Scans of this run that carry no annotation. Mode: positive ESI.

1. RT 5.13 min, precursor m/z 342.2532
mass/charge	abundance
340.227	71
324.239	28
299.166	12
282.124	13
245.138	16
242.128	15
239.133	12
238.123	13
224.108	14
222.095	18
200.105	18
199.099	13
198.095	15
196.079	41
185.084	45
184.078	57
183.070	24
176.080	12
175.070	12
172.077	100
171.025	19
162.055	12
161.080	23
160.076	22
159.068	66
131.075	14
128.057	12
127.042	12

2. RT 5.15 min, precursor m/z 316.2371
mass/charge	abundance
314.212	68
299.220	3
298.218	12
288.238	3
270.193	3
242.154	3
228.138	3
214.123	7
202.086	3
200.107	6
189.080	5
188.073	12
187.097	3
186.091	35
176.071	13
175.063	37
174.056	8
173.082	4
172.077	27
163.060	3
162.059	30
160.072	16
159.070	100
158.061	8
146.060	15
144.047	3
132.050	3
130.068	4

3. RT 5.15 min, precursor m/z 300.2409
mass/charge	abundance
298.218	100
297.234	5
294.133	5
284.172	5
283.228	6
242.163	6
231.094	7
200.121	6
188.074	13
187.085	6
186.084	14
185.084	18
184.075	54
179.129	6
176.068	7
175.060	33
174.090	7
173.084	12
172.079	98
171.075	5
168.095	6
160.073	13
159.192	4
159.067	86
158.092	6
149.930	4
147.072	5
146.061	13

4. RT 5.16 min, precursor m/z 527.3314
mass/charge	abundance
440.245	7
433.244	5
382.264	30
381.264	100
377.127	5
375.210	5
363.391	5
358.190	14
357.189	93
338.146	6
313.134	5
298.918	7
278.187	4
261.180	5
245.018	5
212.138	9
211.131	81
193.118	6
188.059	6
187.057	13
183.101	4
171.052	7
169.047	13
159.007	5
153.013	6
124.953	5
120.050	5
71.052	5

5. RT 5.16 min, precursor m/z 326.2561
mass/charge	abundance
324.233	100
256.176	5
254.161	3
238.123	3
226.121	3
225.118	3
214.123	7
212.109	2
211.100	3
210.096	3
200.103	2
199.098	4
198.092	36
186.090	17
185.083	16
184.076	37
183.072	3
173.083	20
172.077	92
168.079	3
160.077	15
159.069	36
158.057	3
146.059	4
145.054	5
120.043	4
98.977	2

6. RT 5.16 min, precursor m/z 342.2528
mass/charge	abundance
340.229	97
324.237	27
254.152	16
244.134	16
240.135	13
238.117	18
230.121	12
225.121	11
224.119	8
212.114	20
209.078	11
200.109	31
199.099	11
198.096	23
197.083	16
196.076	20
188.074	18
186.063	17
185.085	27
184.074	20
183.075	17
176.069	14
175.063	35
173.079	23
172.077	74
162.058	22
159.069	100
158.061	28

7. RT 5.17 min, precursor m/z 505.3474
mass/charge	abundance
304.743	2
245.078	2
189.148	5
173.149	2
172.142	13
171.139	51
155.133	2
154.132	8
153.128	100
142.052	2
136.119	4
135.119	36
115.075	2
111.116	8
109.103	4
107.089	9
97.064	3
93.051	3
83.084	2
73.026	3

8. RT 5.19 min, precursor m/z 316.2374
mass/charge	abundance
314.213	46
298.218	7
246.115	2
228.131	3
214.122	8
201.089	2
200.104	7
189.077	3
188.073	13
187.096	8
186.092	28
185.081	2
176.068	6
175.064	24
173.084	7
172.078	29
163.060	4
162.057	34
160.072	18
159.070	100
158.062	9
147.071	3
146.060	7
144.046	4
130.066	2
104.050	3

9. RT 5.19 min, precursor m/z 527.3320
mass/charge	abundance
509.854	3
507.285	3
477.261	3
451.211	3
411.211	10
391.168	5
383.173	3
382.264	23
381.262	100
358.185	7
357.190	65
356.221	3
355.228	4
329.152	3
316.226	4
292.233	3
287.124	4
250.122	4
219.169	4
212.140	3
211.132	60
188.063	3
187.058	9
183.101	7
169.047	4
166.998	4
163.059	3
98.977	5

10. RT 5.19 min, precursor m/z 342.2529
mass/charge	abundance
340.226	62
324.235	34
258.150	8
244.135	14
238.129	9
230.122	10
228.136	13
214.091	8
210.095	13
200.105	35
198.092	28
197.079	8
196.080	22
188.072	8
186.070	21
184.079	25
183.068	20
175.063	34
174.057	17
173.083	20
172.076	52
163.059	10
162.055	11
160.074	20
159.068	100
158.062	24
146.061	13
145.053	12

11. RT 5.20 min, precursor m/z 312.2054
mass/charge	abundance
294.187	8
268.210	8
245.115	26
242.113	9
227.097	22
226.085	14
224.074	12
221.110	10
212.069	13
202.090	8
200.063	8
199.072	8
198.089	8
189.079	13
188.071	47
186.061	17
176.071	28
175.063	100
174.054	31
172.071	20
162.045	10
159.070	29
158.068	9
148.078	11
147.069	28
146.061	35
132.077	9
131.009	8

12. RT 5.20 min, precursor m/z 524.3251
mass/charge	abundance
466.228	8
415.242	8
397.242	7
382.256	7
381.256	51
358.196	13
357.189	98
317.253	8
316.220	11
310.230	8
305.127	7
297.102	8
287.113	12
283.152	7
263.047	8
258.144	7
246.026	8
229.141	9
211.130	100
187.060	8
185.012	10
183.092	13
171.137	7
170.997	8
153.133	14
151.040	8
135.119	21
85.030	9

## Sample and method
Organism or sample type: Pseudomonas aeruginosa
Mass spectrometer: microTOF LC
Sample: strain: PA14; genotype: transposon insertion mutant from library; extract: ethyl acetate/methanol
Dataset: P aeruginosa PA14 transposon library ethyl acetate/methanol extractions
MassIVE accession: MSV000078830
